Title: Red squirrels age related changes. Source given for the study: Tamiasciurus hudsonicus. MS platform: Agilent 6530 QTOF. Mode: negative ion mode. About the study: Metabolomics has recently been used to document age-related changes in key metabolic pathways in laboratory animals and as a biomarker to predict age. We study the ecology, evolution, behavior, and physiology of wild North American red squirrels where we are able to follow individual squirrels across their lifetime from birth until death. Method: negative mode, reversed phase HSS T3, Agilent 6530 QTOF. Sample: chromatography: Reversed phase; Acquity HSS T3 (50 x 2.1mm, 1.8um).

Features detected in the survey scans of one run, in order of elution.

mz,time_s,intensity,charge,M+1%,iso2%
596.526,1489,3.3e3,1,44,-
381.374,1489,3.1e3,1,30,-
362.946,1489,1.8e3,1,24,-
119.908,1489,1.6e3,-,-,-
880.573,1490,6.8e3,1,62,20
904.572,1490,1.8e3,1,74,36
948.561,1490,1.5e3,1,66,-
869.601,1490,2.4e3,-,-,-
870.572,1490,2.0e3,-,-,-
203.972,1490,1.6e3,-,-,-
218.954,1491,2.1e3,-,-,-
817.528,1492,3.2e3,-,-,-
863.580,1492,1.9e3,-,-,-
792.554,1492,1.8e3,1,64,-
760.530,1492,7.0e3,1,39,21
727.537,1493,2.0e3,-,-,-
584.527,1493,3.4e3,1,42,-
896.461,1493,2.3e3,1,53,-
788.581,1494,7.8e3,1,48,-
890.524,1494,2.8e3,1,59,26
744.554,1494,1.9e3,1,45,-
700.529,1495,1.0e4,1,39,11
857.530,1495,2.5e3,-,-,-
683.488,1495,2.9e3,1,45,-
857.540,1495,2.1e3,-,-,-
367.358,1496,7.1e3,1,27,-
435.345,1496,2.2e3,-,-,-
496.286,1496,2.2e3,-,-,-
798.551,1496,2.2e3,1,49,-
862.556,1497,2.9e3,1,58,-
940.550,1497,2.7e3,1,51,24
824.581,1497,1.7e3,1,61,-
934.534,1497,1.4e3,1,46,-
736.529,1498,7.9e3,1,49,19
777.611,1498,3.7e3,-,-,-
803.564,1498,1.4e3,-,-,-
132.939,1498,1.5e3,-,-,-
828.597,1499,5.8e3,-,-,-
906.584,1499,4.7e3,1,61,22
173.958,1499,4.7e3,-,-,-
